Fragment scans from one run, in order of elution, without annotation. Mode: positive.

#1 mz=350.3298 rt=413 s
107.0711: I = 4
120.0932: I = 3
133.0842: I = 11
136.1233: I = 3
142.1216: I = 3
151.0973: I = 100
152.1003: I = 15
153.1007: I = 4
183.0234: I = 3
183.2070: I = 9
202.1660: I = 4
215.1425: I = 3
217.0540: I = 3
255.0375: I = 4
261.2151: I = 3
307.2177: I = 4
309.2667: I = 4
333.3015: I = 9

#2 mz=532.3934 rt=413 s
95.0857: I = 6
125.1344: I = 6
133.0942: I = 7
248.1471: I = 7
268.1661: I = 6
277.2174: I = 6
283.2599: I = 10
297.1743: I = 7
303.1783: I = 6
367.2549: I = 6
389.2231: I = 7
397.2650: I = 6
413.2593: I = 11
414.2686: I = 7
524.6777: I = 7
529.3618: I = 23
530.3448: I = 12
532.3860: I = 100

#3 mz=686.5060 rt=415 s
133.0823: I = 12
158.9214: I = 8
177.1089: I = 19
221.1394: I = 8
255.2323: I = 69
255.2911: I = 9
256.2349: I = 18
283.2581: I = 13
287.1453: I = 9
309.1759: I = 9
326.0510: I = 9
355.2867: I = 22
459.2629: I = 9
498.3214: I = 10
638.4268: I = 9
669.4752: I = 31
683.4227: I = 13
686.5013: I = 100

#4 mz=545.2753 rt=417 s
141.1181: I = 9
142.9381: I = 4
160.0839: I = 3
257.1469: I = 3
281.1374: I = 3
281.2607: I = 3
317.1747: I = 4
329.2150: I = 4
335.1887: I = 10
354.2501: I = 3
369.3115: I = 3
387.2464: I = 3
397.2937: I = 5
429.2611: I = 4
441.3177: I = 4
442.3153: I = 5
465.3743: I = 7
545.2727: I = 100

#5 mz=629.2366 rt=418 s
105.0332: I = 6
163.0785: I = 15
163.1092: I = 6
164.0763: I = 8
191.1458: I = 6
225.0406: I = 6
237.1258: I = 6
239.1723: I = 6
244.1420: I = 6
273.1838: I = 6
283.2596: I = 6
336.2566: I = 6
431.3875: I = 10
487.3643: I = 14
609.2593: I = 6
616.7217: I = 7
627.4111: I = 8
629.2352: I = 100

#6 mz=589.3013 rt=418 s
142.9379: I = 4
195.0606: I = 2
239.0826: I = 4
241.0917: I = 3
243.1231: I = 4
267.1639: I = 3
282.1255: I = 4
283.1126: I = 2
283.1355: I = 2
397.2145: I = 2
469.3557: I = 5
528.3460: I = 3
529.3524: I = 3
546.3555: I = 10
551.3665: I = 3
569.3709: I = 8
587.2847: I = 2
589.2980: I = 100

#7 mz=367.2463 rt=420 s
107.0860: I = 5
116.9849: I = 6
121.0998: I = 7
140.9839: I = 7
142.9429: I = 7
153.1672: I = 6
155.0356: I = 7
177.0036: I = 7
187.0368: I = 10
189.0899: I = 10
244.0986: I = 6
246.0533: I = 6
307.2563: I = 8
339.1729: I = 7
342.9952: I = 6
365.1343: I = 100
365.1740: I = 6
367.2497: I = 14

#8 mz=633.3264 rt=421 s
133.0868: I = 8
141.1156: I = 10
177.1104: I = 11
232.1316: I = 7
239.0868: I = 6
330.2389: I = 8
443.3448: I = 6
513.3728: I = 18
514.3832: I = 7
520.3335: I = 6
553.3683: I = 9
622.9446: I = 8
623.4345: I = 6
629.2267: I = 6
630.2437: I = 9
631.2429: I = 7
631.4477: I = 13
633.3272: I = 100

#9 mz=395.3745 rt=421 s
105.0695: I = 23
133.0887: I = 19
143.0840: I = 12
145.1007: I = 27
147.1143: I = 15
151.0941: I = 15
159.1189: I = 9
177.1134: I = 15
195.1222: I = 100
199.1468: I = 13
241.1945: I = 11
255.2059: I = 12
275.2731: I = 12
289.2904: I = 10
301.2874: I = 11
377.3262: I = 92
378.3336: I = 36
379.3326: I = 11

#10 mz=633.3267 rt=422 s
133.0848: I = 12
177.1115: I = 6
195.0635: I = 8
210.1198: I = 6
221.1391: I = 7
232.1305: I = 6
265.1014: I = 5
285.2775: I = 9
298.1671: I = 6
320.8842: I = 5
513.3747: I = 14
524.8268: I = 6
554.4302: I = 5
622.9360: I = 14
625.9131: I = 6
631.4521: I = 26
631.5659: I = 7
633.3252: I = 100

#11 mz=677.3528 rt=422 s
133.0855: I = 4
221.0737: I = 4
253.1077: I = 4
283.1111: I = 6
284.1826: I = 4
287.1431: I = 4
288.1445: I = 4
303.2131: I = 4
337.1035: I = 7
353.0800: I = 4
365.1314: I = 7
392.2061: I = 5
426.3143: I = 4
557.4049: I = 26
558.4050: I = 10
674.4888: I = 5
675.4590: I = 10
677.3521: I = 100

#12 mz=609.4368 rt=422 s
133.0867: I = 19
163.0755: I = 21
177.1116: I = 11
377.2205: I = 11
395.3660: I = 70
509.3936: I = 9
526.4286: I = 10
527.4312: I = 10
531.3856: I = 97
532.3892: I = 23
586.0614: I = 10
600.9335: I = 11
601.4311: I = 11
601.9198: I = 13
606.9173: I = 10
607.3997: I = 11
607.5285: I = 9
609.4343: I = 100

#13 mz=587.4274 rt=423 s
117.0902: I = 4
133.0858: I = 7
295.6922: I = 4
305.7559: I = 4
315.2780: I = 6
326.7119: I = 4
333.1890: I = 4
377.2152: I = 5
411.3599: I = 6
431.7335: I = 4
509.3997: I = 4
578.9142: I = 16
579.4143: I = 13
579.9189: I = 6
580.4194: I = 6
584.4567: I = 5
585.4211: I = 4
587.4233: I = 100

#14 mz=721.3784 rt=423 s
131.0725: I = 6
193.0514: I = 6
239.0862: I = 8
265.1015: I = 8
283.2682: I = 8
294.2478: I = 9
337.1983: I = 6
378.2057: I = 6
395.2317: I = 8
601.4265: I = 34
602.4384: I = 13
619.4469: I = 9
620.4559: I = 9
717.5074: I = 7
718.3865: I = 9
718.4863: I = 6
718.5525: I = 9
721.3790: I = 100

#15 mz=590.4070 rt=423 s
177.1142: I = 13
221.1400: I = 15
312.3139: I = 12
337.1054: I = 30
364.1980: I = 12
373.3227: I = 11
411.3606: I = 15
494.2862: I = 12
526.2911: I = 11
578.9092: I = 16
579.4061: I = 23
579.9023: I = 14
581.3834: I = 19
581.9016: I = 14
587.4235: I = 97
587.9258: I = 100
588.4280: I = 36
590.4001: I = 89

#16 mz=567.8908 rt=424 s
102.0685: I = 4
133.0861: I = 8
177.1117: I = 11
221.1366: I = 4
265.1663: I = 5
289.1603: I = 5
329.3059: I = 6
556.8994: I = 24
557.3968: I = 14
557.9014: I = 8
559.3716: I = 9
559.8822: I = 4
560.3656: I = 5
565.4107: I = 100
565.4733: I = 4
565.9119: I = 75
565.9948: I = 4
567.8891: I = 55

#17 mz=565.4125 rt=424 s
89.0604: I = 3
133.0868: I = 8
199.0124: I = 3
289.1628: I = 4
327.7657: I = 3
333.1900: I = 5
378.2096: I = 4
458.7822: I = 6
465.2816: I = 3
471.7108: I = 3
548.8871: I = 5
556.9022: I = 12
556.9910: I = 4
557.3942: I = 12
557.9014: I = 7
559.3772: I = 7
563.3605: I = 4
565.4113: I = 100

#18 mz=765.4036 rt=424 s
103.0309: I = 9
199.9699: I = 8
221.1328: I = 9
225.9961: I = 12
283.1746: I = 9
367.8039: I = 8
376.9926: I = 9
410.2050: I = 8
419.2338: I = 8
452.2300: I = 8
645.4552: I = 46
646.4535: I = 9
647.4631: I = 10
664.4731: I = 10
665.4671: I = 22
685.5174: I = 16
763.3269: I = 10
765.4041: I = 100

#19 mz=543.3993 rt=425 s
133.0855: I = 12
177.1140: I = 6
254.1493: I = 3
261.1042: I = 3
287.1497: I = 4
289.1601: I = 4
297.1964: I = 3
347.2204: I = 3
436.7663: I = 4
495.3448: I = 3
534.3126: I = 3
534.8872: I = 17
535.3853: I = 12
535.8842: I = 4
536.3946: I = 5
537.3647: I = 7
537.8641: I = 9
543.3982: I = 100

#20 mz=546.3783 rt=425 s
133.0860: I = 24
177.1148: I = 10
265.1609: I = 10
333.1902: I = 10
419.2229: I = 10
435.2106: I = 10
534.8864: I = 47
535.3842: I = 14
535.8848: I = 15
536.3919: I = 10
537.3571: I = 37
537.8623: I = 29
538.8490: I = 14
543.3365: I = 13
543.3992: I = 99
543.8998: I = 100
544.4034: I = 43
546.3743: I = 71

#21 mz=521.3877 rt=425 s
102.0681: I = 10
133.0869: I = 14
197.2354: I = 6
221.1339: I = 8
227.1645: I = 7
396.9332: I = 6
439.1723: I = 6
470.3586: I = 5
472.8266: I = 10
483.8134: I = 5
512.8687: I = 52
513.3738: I = 22
513.6127: I = 5
513.8716: I = 16
515.3464: I = 12
518.8150: I = 8
519.3206: I = 6
521.3847: I = 100

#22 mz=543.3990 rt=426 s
124.0825: I = 9
133.0877: I = 16
177.1103: I = 9
233.1747: I = 11
393.7944: I = 10
402.2230: I = 10
509.9965: I = 13
518.9982: I = 12
523.4081: I = 12
534.8800: I = 74
535.3871: I = 29
535.8896: I = 21
537.3621: I = 17
537.8616: I = 10
540.3857: I = 11
541.3366: I = 12
541.4347: I = 10
543.3995: I = 100

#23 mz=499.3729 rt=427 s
102.0653: I = 8
133.0857: I = 16
134.0874: I = 8
177.1127: I = 8
329.3027: I = 14
372.2863: I = 8
377.2089: I = 8
392.7467: I = 7
395.2291: I = 8
439.2063: I = 9
490.8588: I = 100
491.3589: I = 45
491.8653: I = 12
492.3638: I = 11
493.3348: I = 36
493.8326: I = 16
497.3600: I = 18
499.3707: I = 90

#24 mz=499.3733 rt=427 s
102.0658: I = 5
133.0875: I = 9
177.1127: I = 4
221.1359: I = 6
254.1398: I = 4
285.2758: I = 4
384.2392: I = 6
384.7372: I = 5
393.2562: I = 4
395.2313: I = 5
490.8594: I = 78
491.3600: I = 37
491.4803: I = 3
491.8636: I = 22
493.3362: I = 22
493.8352: I = 10
497.3605: I = 12
499.3715: I = 100

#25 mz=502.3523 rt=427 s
133.0859: I = 16
197.2282: I = 11
330.7275: I = 9
350.7675: I = 9
352.2548: I = 9
392.7449: I = 12
395.2231: I = 11
439.2005: I = 12
490.8601: I = 62
491.3603: I = 56
491.8613: I = 31
492.3661: I = 10
493.3377: I = 27
493.8377: I = 14
499.3712: I = 71
499.8738: I = 80
500.3762: I = 39
502.3517: I = 100

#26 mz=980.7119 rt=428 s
213.1642: I = 4
253.2215: I = 4
267.1806: I = 5
302.2825: I = 4
307.2562: I = 5
368.3837: I = 7
405.2280: I = 4
428.2170: I = 4
439.2557: I = 4
477.2803: I = 4
482.3147: I = 5
493.3630: I = 5
494.0963: I = 4
526.3506: I = 4
535.3288: I = 4
555.2732: I = 5
854.2798: I = 4
980.7055: I = 100

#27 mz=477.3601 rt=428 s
133.0849: I = 13
177.1107: I = 7
197.2270: I = 7
298.1658: I = 8
359.2468: I = 7
362.2275: I = 10
370.7370: I = 7
373.2093: I = 7
373.7129: I = 9
375.1959: I = 6
460.3271: I = 8
468.8456: I = 100
468.9040: I = 9
469.3449: I = 54
469.8459: I = 15
471.3217: I = 44
471.8266: I = 20
477.3589: I = 79

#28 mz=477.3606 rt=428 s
133.0877: I = 6
221.1417: I = 5
285.2765: I = 5
317.7056: I = 5
327.7693: I = 5
362.2196: I = 8
370.7336: I = 11
371.2365: I = 7
373.2116: I = 8
460.8334: I = 4
468.8453: I = 100
469.3454: I = 60
469.8466: I = 18
470.3503: I = 6
471.3225: I = 44
471.8253: I = 23
472.3220: I = 8
477.3588: I = 79

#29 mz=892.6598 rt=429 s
117.0924: I = 1
133.0901: I = 3
134.0874: I = 2
151.0755: I = 2
155.0850: I = 2
161.0943: I = 3
201.1554: I = 2
265.1646: I = 1
295.1455: I = 2
311.2034: I = 2
329.3141: I = 3
365.2727: I = 2
397.2346: I = 2
427.2137: I = 2
455.3472: I = 2
875.6346: I = 6
876.6310: I = 3
892.6555: I = 100

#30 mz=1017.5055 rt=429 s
105.0344: I = 14
111.0424: I = 21
129.0523: I = 15
177.0882: I = 10
201.1105: I = 13
377.1994: I = 14
423.1983: I = 10
427.2088: I = 20
441.2025: I = 10
495.2631: I = 12
545.2358: I = 21
599.2850: I = 20
641.3188: I = 24
695.3516: I = 17
747.3608: I = 13
1013.5493: I = 15
1015.5516: I = 13
1017.5001: I = 100

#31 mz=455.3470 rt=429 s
133.0856: I = 17
245.2276: I = 5
285.2838: I = 7
298.1667: I = 6
325.2884: I = 7
340.2099: I = 13
351.2004: I = 18
351.6948: I = 6
438.3171: I = 8
446.8324: I = 100
447.3333: I = 75
447.4018: I = 6
447.8338: I = 12
449.3098: I = 86
449.8083: I = 41
449.8654: I = 6
450.3134: I = 6
455.3470: I = 60

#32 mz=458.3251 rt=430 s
133.0850: I = 22
221.1360: I = 13
351.2003: I = 29
359.1881: I = 13
421.2430: I = 12
437.1830: I = 10
446.8306: I = 40
447.3325: I = 43
447.8347: I = 19
448.3236: I = 11
449.3080: I = 100
449.8110: I = 59
450.3058: I = 33
450.8034: I = 10
455.3449: I = 14
455.8463: I = 42
456.3500: I = 13
458.3237: I = 70

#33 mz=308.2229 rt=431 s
89.0375: I = 11
103.0753: I = 6
105.0708: I = 8
118.0415: I = 14
133.0651: I = 38
133.0993: I = 8
135.0441: I = 16
146.0712: I = 7
161.0587: I = 100
161.0984: I = 10
162.0641: I = 15
163.0661: I = 8
177.0548: I = 9
179.0703: I = 96
180.0747: I = 19
181.0780: I = 9
203.1162: I = 7
255.1028: I = 13

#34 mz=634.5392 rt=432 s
126.0682: I = 3
169.0719: I = 2
243.1417: I = 3
253.1089: I = 3
274.2083: I = 3
275.2153: I = 2
304.2611: I = 41
305.2635: I = 6
306.2692: I = 2
317.2156: I = 3
329.2227: I = 2
339.1816: I = 2
351.2526: I = 3
353.2661: I = 100
354.2705: I = 27
355.2690: I = 5
631.4224: I = 2
632.4189: I = 2

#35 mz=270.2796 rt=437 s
107.0490: I = 7
116.1284: I = 10
128.0607: I = 6
147.1233: I = 10
152.0595: I = 8
158.1579: I = 7
178.0733: I = 8
204.0845: I = 8
212.2074: I = 8
232.0746: I = 14
248.0000: I = 8
255.1265: I = 7
268.2737: I = 7
270.2789: I = 100

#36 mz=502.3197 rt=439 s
95.0838: I = 7
109.1015: I = 8
112.0888: I = 37
117.9633: I = 8
129.0682: I = 8
139.1111: I = 9
140.8258: I = 7
141.1144: I = 100
142.1175: I = 13
173.1191: I = 8
176.0285: I = 8
193.1578: I = 7
265.1503: I = 7
283.1748: I = 7
354.3777: I = 7
481.4377: I = 8
499.3581: I = 17
500.3802: I = 12

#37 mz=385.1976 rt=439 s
161.1348: I = 17
178.1053: I = 23
204.0817: I = 17
232.0661: I = 17
245.0408: I = 20
272.0692: I = 100
273.0696: I = 35
282.1185: I = 18
290.0851: I = 19
296.0117: I = 15
296.1439: I = 18
319.1699: I = 17
321.2227: I = 27
324.3291: I = 14
383.2789: I = 52
383.3988: I = 12
385.1958: I = 89

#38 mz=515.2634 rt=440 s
109.1077: I = 4
117.0925: I = 4
142.9367: I = 6
189.0981: I = 4
190.0974: I = 3
234.1643: I = 3
283.2598: I = 5
311.2632: I = 4
334.1097: I = 3
361.2468: I = 4
397.2723: I = 10
398.2748: I = 5
411.3053: I = 4
435.2607: I = 3
439.2851: I = 4
455.3244: I = 4
513.3580: I = 25
515.2620: I = 100

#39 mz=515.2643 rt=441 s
101.0607: I = 6
105.0345: I = 5
107.0182: I = 6
198.1299: I = 6
236.1503: I = 5
251.1913: I = 6
283.2648: I = 43
285.2662: I = 9
356.2739: I = 6
376.2674: I = 5
390.7428: I = 6
398.2716: I = 12
439.2809: I = 9
455.3034: I = 7
456.3166: I = 7
481.3361: I = 6
513.3505: I = 31
515.2639: I = 100

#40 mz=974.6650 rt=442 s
123.1188: I = 5
129.0704: I = 5
240.1080: I = 6
283.2643: I = 100
284.2684: I = 30
408.3629: I = 7
459.3227: I = 5
488.3233: I = 8
509.2903: I = 6
515.2619: I = 30
516.2668: I = 5
615.4235: I = 6
789.4799: I = 7
957.6284: I = 5
958.6439: I = 5
971.6138: I = 5
972.7358: I = 6
974.6578: I = 88

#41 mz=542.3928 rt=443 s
133.0878: I = 16
178.1079: I = 10
197.1321: I = 9
221.1295: I = 13
275.1591: I = 11
283.2637: I = 100
284.2698: I = 18
298.1521: I = 11
317.7080: I = 11
341.0721: I = 9
351.7177: I = 13
397.2939: I = 13
493.2261: I = 9
518.9917: I = 10
533.8695: I = 27
540.3769: I = 19
540.4140: I = 14
542.3883: I = 33

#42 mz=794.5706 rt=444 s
109.1014: I = 2
133.1062: I = 2
147.0823: I = 3
183.1015: I = 3
198.1439: I = 3
283.2722: I = 3
325.2545: I = 2
353.1621: I = 3
494.3483: I = 2
506.3065: I = 3
540.5026: I = 2
563.0114: I = 3
717.5048: I = 2
759.5470: I = 2
785.4701: I = 3
790.6255: I = 4
792.5922: I = 3
794.5688: I = 100

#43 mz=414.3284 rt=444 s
107.0695: I = 19
130.1024: I = 19
135.1139: I = 21
173.1021: I = 25
197.1404: I = 22
207.2093: I = 20
273.2101: I = 18
281.2841: I = 22
295.2616: I = 36
313.2726: I = 19
361.3127: I = 20
371.2628: I = 20
379.3047: I = 19
396.2958: I = 20
411.3539: I = 30
411.9182: I = 23
412.3706: I = 28
414.3307: I = 100

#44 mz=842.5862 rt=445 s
95.0857: I = 7
99.0422: I = 7
283.2627: I = 100
284.2665: I = 26
285.2091: I = 8
303.1265: I = 8
311.2916: I = 17
334.2150: I = 7
340.3890: I = 9
349.1781: I = 7
449.2332: I = 7
690.3818: I = 8
825.5533: I = 17
826.5526: I = 11
827.5485: I = 8
829.9788: I = 8
839.2263: I = 7
842.5803: I = 69

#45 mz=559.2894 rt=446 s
142.9406: I = 10
151.0292: I = 4
165.0908: I = 4
171.0107: I = 4
173.0761: I = 4
177.0482: I = 4
211.0448: I = 4
225.0527: I = 4
243.1181: I = 4
309.2838: I = 9
310.2766: I = 7
316.0059: I = 4
327.3017: I = 4
341.2118: I = 4
350.2912: I = 4
367.2872: I = 5
425.2478: I = 4
559.2904: I = 100

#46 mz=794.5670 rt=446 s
115.1152: I = 4
125.0611: I = 4
135.1185: I = 4
141.1138: I = 4
215.1223: I = 4
283.2640: I = 36
301.1223: I = 4
311.2932: I = 6
319.1877: I = 4
323.1927: I = 4
445.1929: I = 4
447.3025: I = 5
668.4307: I = 4
744.4995: I = 4
781.5219: I = 4
790.6225: I = 6
792.6230: I = 5
794.5684: I = 100

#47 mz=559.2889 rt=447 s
133.0833: I = 2
142.9395: I = 9
204.2095: I = 2
231.1149: I = 1
239.0848: I = 2
303.2248: I = 2
309.2510: I = 1
309.2795: I = 3
319.0420: I = 2
319.7598: I = 2
425.3174: I = 1
439.3425: I = 4
479.3320: I = 2
480.4167: I = 2
547.3700: I = 2
556.4780: I = 2
557.3829: I = 2
559.2889: I = 100

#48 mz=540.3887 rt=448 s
105.0691: I = 6
138.1046: I = 5
163.1093: I = 6
191.1102: I = 6
205.1425: I = 5
251.2392: I = 8
256.1820: I = 5
283.2616: I = 5
360.1837: I = 7
371.2054: I = 5
457.3498: I = 100
458.3517: I = 59
459.3531: I = 13
483.3371: I = 6
489.4846: I = 5
504.3491: I = 5
537.3950: I = 6
540.3936: I = 21

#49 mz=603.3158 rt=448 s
142.9381: I = 11
182.9859: I = 6
233.1777: I = 5
239.0902: I = 10
243.1227: I = 7
265.0984: I = 8
283.1143: I = 6
319.1875: I = 8
327.2068: I = 6
334.1617: I = 6
338.2155: I = 7
436.3064: I = 7
483.3636: I = 15
484.3685: I = 6
485.3787: I = 6
499.3613: I = 9
523.3635: I = 7
603.3132: I = 100

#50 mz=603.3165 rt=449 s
125.9320: I = 3
131.0703: I = 3
142.9403: I = 4
227.1603: I = 3
227.2024: I = 3
237.0707: I = 4
239.0846: I = 4
253.1899: I = 3
283.1164: I = 4
340.2025: I = 4
353.3042: I = 3
455.3246: I = 5
482.5069: I = 4
483.3652: I = 12
484.3727: I = 6
499.3508: I = 6
523.3636: I = 4
603.3128: I = 100

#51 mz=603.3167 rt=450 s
133.0873: I = 2
142.9394: I = 4
151.0331: I = 1
212.9843: I = 1
221.0743: I = 1
227.1964: I = 1
239.0878: I = 2
265.1006: I = 1
287.1500: I = 1
435.3050: I = 1
483.3642: I = 5
484.3661: I = 2
485.3796: I = 2
499.3618: I = 4
500.3670: I = 2
523.3558: I = 2
601.4003: I = 2
603.3154: I = 100

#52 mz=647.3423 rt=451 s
133.0909: I = 3
141.1176: I = 3
142.9371: I = 4
146.0955: I = 3
168.1034: I = 3
170.2031: I = 3
177.1131: I = 4
239.0888: I = 4
257.0324: I = 3
341.2596: I = 3
347.2527: I = 4
425.3872: I = 3
527.3915: I = 20
528.4016: I = 6
530.3908: I = 3
543.3918: I = 7
567.3871: I = 3
647.3395: I = 100

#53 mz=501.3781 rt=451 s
105.0712: I = 4
113.0743: I = 5
127.1105: I = 5
131.0862: I = 4
154.9341: I = 5
166.0901: I = 5
187.1593: I = 5
226.1158: I = 5
253.0982: I = 4
256.0865: I = 7
287.1364: I = 4
289.2188: I = 5
309.2820: I = 9
395.2281: I = 6
498.3546: I = 15
499.3001: I = 5
499.3727: I = 14
501.3748: I = 100

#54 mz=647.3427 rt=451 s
133.0866: I = 2
142.9388: I = 4
146.0931: I = 2
177.1129: I = 1
195.0594: I = 2
239.0835: I = 3
255.1647: I = 1
265.1058: I = 4
265.1624: I = 1
283.1118: I = 3
309.1305: I = 2
527.3892: I = 13
528.3944: I = 4
543.3820: I = 2
544.3837: I = 1
567.3888: I = 3
645.4181: I = 1
647.3410: I = 100

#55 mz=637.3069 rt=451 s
116.0814: I = 6
119.0844: I = 6
146.0931: I = 6
147.1149: I = 9
189.1583: I = 6
239.1478: I = 6
251.0811: I = 6
283.2605: I = 8
337.0220: I = 30
393.0822: I = 13
491.7923: I = 7
501.3784: I = 8
581.2417: I = 23
582.2471: I = 7
587.4341: I = 8
590.8893: I = 6
635.2712: I = 7
637.3069: I = 100

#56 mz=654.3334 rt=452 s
134.0875: I = 9
166.1013: I = 9
173.1755: I = 9
177.1196: I = 10
200.1416: I = 10
227.1945: I = 9
239.0462: I = 13
309.2005: I = 9
311.2941: I = 15
337.0208: I = 46
337.1058: I = 13
338.0299: I = 9
355.7900: I = 9
400.7173: I = 9
432.8416: I = 9
631.3536: I = 10
637.3071: I = 100
638.3088: I = 48

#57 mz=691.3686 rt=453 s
93.0706: I = 3
221.1425: I = 3
235.2025: I = 3
239.0860: I = 5
265.1016: I = 4
272.1990: I = 2
283.1182: I = 4
308.2608: I = 2
347.2520: I = 3
527.3923: I = 3
546.1984: I = 3
571.4180: I = 22
572.4233: I = 8
573.4246: I = 3
587.4195: I = 3
589.4293: I = 3
590.4391: I = 5
691.3679: I = 100

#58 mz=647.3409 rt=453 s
135.1162: I = 2
141.1089: I = 2
142.9414: I = 3
195.0603: I = 2
237.0730: I = 3
239.0852: I = 5
265.1024: I = 3
283.1133: I = 2
331.1632: I = 2
371.2220: I = 2
455.3369: I = 2
527.3907: I = 15
528.3945: I = 4
529.3899: I = 2
543.3940: I = 2
567.4433: I = 9
568.3823: I = 3
647.3409: I = 100

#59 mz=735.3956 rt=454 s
221.0767: I = 5
237.0708: I = 4
243.1172: I = 5
255.1233: I = 4
283.1190: I = 7
283.2617: I = 5
309.2739: I = 4
391.2766: I = 5
411.3132: I = 6
615.4404: I = 46
616.4417: I = 14
617.4517: I = 8
618.4612: I = 6
631.4315: I = 6
633.4492: I = 6
634.4538: I = 12
635.4557: I = 7
735.3934: I = 100

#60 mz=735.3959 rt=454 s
142.9363: I = 2
283.1140: I = 2
283.2662: I = 2
287.1462: I = 4
439.3414: I = 2
571.4172: I = 3
615.4442: I = 23
616.4485: I = 8
617.4445: I = 4
632.4387: I = 2
633.4606: I = 2
634.4531: I = 9
635.4584: I = 6
648.3483: I = 3
719.5313: I = 2
720.4890: I = 2
731.4470: I = 2
735.3938: I = 100

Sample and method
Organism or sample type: Homo sapiens
Mass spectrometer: maXis
Material: skin swab
Project: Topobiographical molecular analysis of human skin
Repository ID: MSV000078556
